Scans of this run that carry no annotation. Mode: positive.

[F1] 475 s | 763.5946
227.200 <100>; 255.232 <96>; 256.235 <16>; 228.204 <14>

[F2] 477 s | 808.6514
808.651 <100>; 255.231 <18>; 227.200 <16>; 352.171 <3>; 228.205 <3>; 311.292 <3>; 171.138 <2>; 256.231 <2>; 334.164 <1>; 804.561 <1>; 156.098 <1>; 199.168 <1>; 316.156 <1>; 353.178 <1>

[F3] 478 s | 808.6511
808.652 <100>; 227.201 <19>; 255.231 <18>; 352.175 <6>; 199.169 <3>; 334.164 <3>; 256.234 <3>; 804.549 <2>; 283.267 <2>; 805.561 <2>; 309.284 <2>; 228.202 <2>; 288.159 <1>; 311.295 <1>

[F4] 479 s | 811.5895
811.590 <100>; 808.652 <16>; 809.649 <6>; 199.168 <5>; 310.279 <3>; 309.276 <2>; 200.173 <2>; 283.266 <2>; 807.632 <2>; 352.183 <2>; 227.200 <1>; 255.229 <1>; 353.188 <1>; 809.569 <1>

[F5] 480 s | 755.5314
755.529 <100>; 529.335 <10>; 501.301 <7>; 752.579 <6>; 753.560 <5>; 473.261 <4>; 227.199 <3>; 753.507 <2>; 530.338 <2>; 751.584 <2>; 455.461 <2>; 111.115 <2>; 162.139 <2>; 109.102 <2>

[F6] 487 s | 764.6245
764.623 <100>; 227.198 <12>; 255.231 <11>; 199.169 <4>; 309.280 <3>; 762.604 <3>; 283.263 <2>; 256.237 <2>; 228.200 <2>; 311.297 <2>; 200.168 <2>; 310.278 <1>; 121.101 <1>; 87.045 <1>

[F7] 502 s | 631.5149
227.200 <100>; 255.232 <92>; 256.235 <15>; 228.204 <12>; 283.265 <5>; 257.235 <3>

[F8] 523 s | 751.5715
751.570 <100>; 748.629 <19>; 749.632 <9>; 227.199 <4>; 283.264 <2>; 255.232 <2>; 309.283 <1>; 284.267 <1>; 228.202 <1>; 551.389 <1>; 310.279 <1>; 256.236 <1>

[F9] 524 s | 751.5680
751.568 <100>; 748.629 <11>; 749.632 <5>; 227.200 <1>; 283.260 <1>; 309.277 <1>; 551.386 <1>; 228.204 <1>; 310.280 <1>; 469.312 <1>

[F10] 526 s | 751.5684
751.568 <100>; 748.621 <1>; 469.308 <1>; 309.281 <1>; 227.198 <1>; 228.202 <1>; 551.393 <1>; 310.276 <1>

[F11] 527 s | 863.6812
255.231 <100>; 283.262 <84>; 227.200 <83>; 311.294 <75>; 312.297 <18>; 256.235 <16>; 284.266 <15>; 228.204 <12>; 285.268 <2>

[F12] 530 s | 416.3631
151.075 <100>; 416.363 <77>; 177.090 <16>; 152.078 <13>; 205.124 <10>; 123.081 <8>; 150.065 <8>; 191.106 <8>; 122.072 <5>; 173.095 <5>; 341.283 <4>; 192.111 <4>; 149.094 <4>; 165.088 <4>

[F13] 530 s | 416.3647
151.075 <100>; 416.365 <83>; 191.106 <17>; 152.080 <13>; 150.068 <13>; 177.091 <12>; 123.081 <9>; 205.121 <8>; 131.082 <6>; 122.072 <5>; 176.082 <4>; 124.088 <4>; 164.082 <4>; 81.070 <3>

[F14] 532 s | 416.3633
416.365 <100>; 151.075 <99>; 177.090 <15>; 191.105 <14>; 150.069 <12>; 152.081 <9>; 205.123 <7>; 95.085 <5>; 135.079 <4>; 176.082 <4>; 163.076 <3>; 122.073 <3>; 131.086 <2>; 123.078 <2>

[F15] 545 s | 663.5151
663.517 <100>; 227.205 <2>; 660.577 <2>; 660.458 <1>; 661.576 <1>; 228.203 <1>; 283.266 <1>; 109.102 <1>; 161.133 <1>; 329.205 <1>; 383.276 <1>; 267.170 <1>; 409.345 <1>; 464.346 <1>

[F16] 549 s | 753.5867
753.585 <100>; 751.606 <2>; 749.630 <1>; 750.634 <1>; 751.495 <1>; 117.092 <1>; 309.289 <1>

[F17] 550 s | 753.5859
753.586 <100>; 750.636 <1>; 751.484 <1>; 751.605 <1>; 255.231 <1>

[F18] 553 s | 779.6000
779.602 <100>; 776.662 <13>; 777.666 <7>; 283.261 <2>; 255.235 <1>; 311.291 <1>; 310.280 <1>; 227.197 <1>; 256.233 <1>; 284.264 <1>; 774.273 <1>

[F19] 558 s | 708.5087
663.453 <100>; 495.264 <44>; 664.455 <43>; 439.203 <22>; 327.077 <22>; 607.391 <17>; 708.509 <15>; 496.269 <13>; 551.325 <12>; 383.140 <11>; 665.454 <9>; 608.391 <9>; 251.045 <8>; 552.328 <6>

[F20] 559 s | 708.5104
663.453 <100>; 664.458 <53>; 495.264 <38>; 607.390 <20>; 439.204 <18>; 327.078 <13>; 708.511 <12>; 496.271 <11>; 551.328 <10>; 383.141 <9>; 608.392 <9>; 665.461 <8>; 440.205 <7>; 251.046 <6>

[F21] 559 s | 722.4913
663.454 <100>; 495.263 <77>; 664.456 <57>; 685.431 <54>; 439.202 <45>; 496.265 <25>; 327.079 <23>; 607.389 <21>; 551.328 <19>; 383.142 <18>; 686.436 <14>; 608.394 <14>; 440.205 <11>; 251.048 <8>

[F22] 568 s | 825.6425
825.644 <100>; 284.269 <1>; 283.260 <1>

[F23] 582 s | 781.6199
781.618 <100>; 283.262 <1>; 284.263 <1>; 779.643 <1>

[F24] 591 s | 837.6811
837.683 <100>; 311.298 <2>; 553.409 <1>; 833.721 <1>; 835.608 <1>; 313.317 <1>; 835.714 <1>

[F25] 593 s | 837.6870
837.683 <100>; 312.299 <1>; 311.293 <1>; 833.739 <1>

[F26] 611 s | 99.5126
97.010 <100>; 97.947 <13>; 98.007 <10>; 74.935 <10>; 88.003 <10>

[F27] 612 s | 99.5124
97.009 <100>; 88.004 <29>; 87.006 <27>; 98.006 <23>; 78.999 <8>; 87.904 <6>

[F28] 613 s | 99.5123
97.008 <100>; 87.004 <10>; 89.003 <9>; 96.929 <8>; 96.013 <5>

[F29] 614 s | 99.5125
97.009 <100>; 96.010 <21>; 89.950 <13>; 78.999 <10>; 87.003 <9>; 89.003 <9>; 74.937 <6>

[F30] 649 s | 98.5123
87.005 <100>; 96.011 <71>; 91.115 <15>; 86.004 <14>; 95.010 <12>; 78.001 <9>

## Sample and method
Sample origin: Homo sapiens
MS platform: maXis
Treatment: diet with fewer than 10 types of plants
Method: maXis QTOF LC-MS
Title: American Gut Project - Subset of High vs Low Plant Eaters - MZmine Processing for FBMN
